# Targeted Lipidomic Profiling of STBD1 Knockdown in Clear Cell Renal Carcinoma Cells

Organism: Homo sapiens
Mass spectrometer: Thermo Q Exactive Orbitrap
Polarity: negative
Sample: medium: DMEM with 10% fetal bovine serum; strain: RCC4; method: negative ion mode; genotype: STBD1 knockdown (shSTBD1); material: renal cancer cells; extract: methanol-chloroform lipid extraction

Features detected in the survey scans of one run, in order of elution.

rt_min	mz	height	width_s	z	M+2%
16.54	797.6033	1.4e4	14	-	-
16.54	381.8682	1.4e4	47	-	-
16.54	451.8527	1.2e4	24	-	-
16.56	575.8634	1.8e4	34	-	-
16.56	375.9101	1.7e4	22	-	-
16.56	630.8125	1.5e4	24	-	-
16.56	516.8263	1.3e4	34	-	-
16.59	1460.0578	5.1e4	10	1	26
16.59	1108.8677	4.9e4	8	1	35
16.59	201.1492	2.4e4	359	-	-
16.59	358.8611	1.8e4	108	-	-
16.59	331.1767	1.3e4	180	-	-
16.59	715.4537	1.2e4	87	-	-
16.61	381.2803	5.0e4	151	1	-
16.61	378.1534	3.5e4	10	-	-
16.61	368.2678	2.1e4	102	-	-
16.61	229.1807	1.8e4	216	-	-
16.61	275.8797	1.7e4	96	-	-
16.61	362.1670	1.7e4	15	-	-
16.61	225.0767	1.4e4	8	-	-
16.61	1483.0434	1.3e4	10	-	-
16.61	237.1083	1.3e4	226	-	-
16.61	207.1022	1.2e4	50	-	-
16.61	281.2488	1.2e4	27	-	-
16.61	428.8456	1.2e4	36	-	-
16.61	243.1794	1.2e4	6	-	-
16.64	323.9094	3.1e4	53	-	-
16.64	426.8483	1.5e4	66	-	-
16.64	438.8740	1.3e4	35	-	-
16.64	412.8079	1.2e4	11	-	-
16.64	346.8174	1.2e4	27	-	-
16.67	490.8242	4.3e4	29	-	-
16.67	506.8618	1.8e4	19	-	-
16.67	449.8557	1.6e4	31	-	-
16.67	494.8184	1.3e4	24	-	-
16.67	255.9219	1.2e4	8	-	-
16.70	492.8212	4.0e4	27	-	-
16.70	459.8845	3.3e4	29	-	-
16.70	774.8000	1.7e4	49	-	-
16.70	585.8306	1.4e4	24	-	-
16.70	519.8401	1.4e4	31	-	-
16.70	317.1608	1.2e4	44	-	-
16.70	562.8050	1.2e4	32	-	-
16.72	500.8530	8.5e4	29	-	-
16.72	568.8405	7.5e4	29	-	-
16.72	434.8623	5.3e4	42	-	-
16.72	694.7861	2.8e4	31	-	-
16.72	1160.8988	2.8e4	8	1	-
16.72	686.7547	2.2e4	8	-	-
16.72	453.9410	1.7e4	92	-	-
16.72	663.8470	1.3e4	49	-	-
16.72	676.7259	1.3e4	24	-	-
16.75	877.6638	4.3e4	13	1	42
16.75	443.8977	2.1e4	21	-	-
16.75	285.2436	1.4e4	94	-	-
16.75	232.9146	1.2e4	66	-	-
16.78	675.4974	5.7e4	167	1	-
16.78	265.8510	3.4e4	142	-	-
16.78	220.1013	2.1e4	21	-	-
16.78	297.2073	2.0e4	73	-	-
16.78	285.1709	1.6e4	19	-	-
16.78	214.1446	1.5e4	340	-	-
16.78	386.8623	1.4e4	19	-	-
16.78	202.1162	1.4e4	24	-	-
16.78	345.1921	1.4e4	207	-	-
16.78	287.2229	1.3e4	158	-	-
16.80	264.0303	4.7e4	47	-	-
16.80	285.2073	3.6e4	338	-	-
16.80	315.2543	3.1e4	339	-	-
16.80	247.9827	2.7e4	48	-	-
16.80	233.1029	2.6e4	220	-	-
16.80	958.8807	2.5e4	8	-	-
16.80	932.8656	2.4e4	8	-	-
16.80	255.1966	2.2e4	97	-	-
16.80	227.8940	1.8e4	29	-	-
16.80	227.1650	1.7e4	39	-	-
16.80	1465.9692	1.5e4	90	-	-
16.80	272.2314	1.5e4	266	-	-
16.80	230.9555	1.3e4	23	-	-
16.83	377.2730	5.5e4	19	1	-
16.83	221.0245	5.3e4	18	-	-
16.83	1136.8980	5.1e4	8	1	45
16.83	338.1977	5.0e4	42	1	-
16.83	229.8740	4.4e4	94	-	-
16.83	255.2330	3.2e4	146	-	-
16.83	241.1807	2.7e4	69	-	-
16.83	249.9639	2.2e4	13	-	-
16.83	1113.9019	2.2e4	6	-	-
16.83	230.0488	2.1e4	34	-	-
16.83	231.8709	2.1e4	153	-	-
16.83	228.1602	1.8e4	34	-	-
16.83	210.9493	1.7e4	26	-	-
16.83	325.2025	1.5e4	275	-	-
16.83	281.2123	1.4e4	51	-	-
16.83	1165.9880	1.4e4	52	-	-
16.83	385.9530	1.3e4	42	-	-
16.83	250.1447	1.3e4	24	-	-
16.83	396.8913	1.3e4	44	-	-
16.86	238.9315	1.2e5	262	-	-
16.86	236.1053	9.9e4	265	-	-
16.86	361.1635	9.1e4	11	-	-
16.86	1086.8826	7.0e4	6	1	-
16.86	221.1544	6.9e4	219	1	-
16.86	220.1466	2.7e4	157	-	-
16.86	299.2231	2.2e4	223	-	-
16.86	306.9377	1.9e4	31	-	-
16.86	299.9607	1.4e4	24	-	-
16.86	317.9657	1.3e4	66	-	-
16.86	386.9399	1.2e4	10	-	-
16.86	212.0925	1.2e4	21	-	-
16.88	367.2645	7.1e4	230	-	-
16.88	240.9285	4.3e4	116	-	-
16.88	379.1569	1.3e4	10	-	-
16.88	297.1710	1.2e4	61	-	-
16.88	212.7854	1.2e4	21	-	-
16.91	325.2176	1.7e5	299	-	-
16.91	339.2332	5.7e4	298	-	-
16.91	328.1688	2.0e4	152	-	-
16.91	375.9102	1.3e4	69	-	-
16.94	701.5130	3.1e4	189	-	-
16.94	457.3175	1.7e4	28	-	-
16.94	436.8603	1.4e4	51	-	-
16.97	656.8856	6.0e4	61	-	-
16.97	294.9509	2.4e4	127	-	-
16.97	662.8305	1.7e4	37	-	-
16.99	571.8690	1.5e4	19	-	-
16.99	589.9009	1.4e4	31	-	-
17.02	792.8605	1.7e4	61	-	-
17.02	640.8398	1.5e4	32	-	-
17.02	786.8430	1.3e4	19	-	-
17.02	239.0924	1.2e4	110	-	-
17.05	213.1493	2.2e4	264	-	-
17.05	774.8001	1.9e4	67	-	-
17.05	850.8195	1.6e4	59	-	-
17.05	673.8756	1.2e4	53	-	-
17.07	919.7103	4.1e4	29	1	37
17.07	1114.9140	3.0e4	8	1	-
17.07	565.8350	1.3e4	18	-	-
17.10	378.1536	3.7e4	31	-	-
17.10	650.8682	1.9e4	46	-	-
17.10	988.7932	1.3e4	31	-	-
17.10	332.9223	1.2e4	45	-	-
17.13	333.1356	1.8e4	60	-	-
17.13	225.1494	1.8e4	108	-	-
17.13	270.1583	1.6e4	42	-	-
17.13	604.8718	1.6e4	31	-	-
17.15	376.9036	6.3e4	123	-	-
17.15	564.8207	1.2e4	26	-	-
17.15	460.8652	1.2e4	26	-	-
17.18	312.2054	5.7e4	173	-	-
17.18	562.1495	1.7e4	57	-	-
17.18	404.7763	1.2e4	11	-	-
17.18	418.0412	1.2e4	6	-	-
17.21	724.8728	3.6e4	54	-	-
17.21	706.8122	2.9e4	68	-	-
17.21	840.7898	1.6e4	59	-	-
17.21	832.7590	1.5e4	76	-	-
17.21	511.8844	1.5e4	75	-	-
17.24	714.8443	4.2e4	70	-	-
17.24	782.8318	3.3e4	53	-	-
17.24	716.8420	1.5e4	86	-	-
17.24	562.8241	1.3e4	29	-	-
17.26	597.8567	1.4e4	21	-	-
17.31	987.7908	1.6e4	21	-	-
17.31	284.1739	1.4e4	145	-	-
17.37	269.1551	5.4e4	280	-	-
17.37	429.2808	1.3e4	75	-	-
17.42	448.8393	1.3e4	35	-	-
17.42	567.7700	1.3e4	11	-	-
17.42	812.7011	1.2e4	37	-	-
17.45	653.8180	1.4e4	53	-	-
17.45	575.8019	1.4e4	35	-	-
17.45	822.7303	1.3e4	32	-	-
17.45	390.8812	1.2e4	50	-	-
17.58	431.2596	2.1e4	84	-	-
17.58	281.2124	1.3e4	66	-	-
17.63	379.2689	5.4e4	204	-	-
17.66	830.7615	1.5e4	80	-	-
17.71	419.1224	1.2e4	76	-	-
17.76	552.1208	2.7e4	78	1	79
17.81	221.0817	1.2e4	60	-	-
17.84	473.2830	1.5e5	32	1	-
17.84	255.8222	9.1e4	133	-	-
17.84	421.2270	8.6e4	74	1	-
17.84	473.3063	4.8e4	78	1	-
17.84	326.2210	4.5e4	252	-	-
17.84	259.8162	4.1e4	93	-	-
17.84	214.7828	4.1e4	9	-	-
17.84	216.7803	3.9e4	25	-	-
17.84	1101.8769	2.3e4	32	1	-
17.84	489.2782	2.2e4	6	-	-
17.84	218.7782	2.0e4	19	-	-
17.84	212.7854	1.8e4	73	-	-
17.84	350.1257	1.8e4	76	-	-
17.84	405.2679	1.5e4	96	-	-
17.84	240.8707	1.4e4	68	-	-
17.84	805.6233	1.2e4	49	-	-
17.87	380.2718	1.3e4	55	-	-
17.92	283.2281	1.8e4	68	-	-
17.95	297.1711	1.3e4	49	-	-
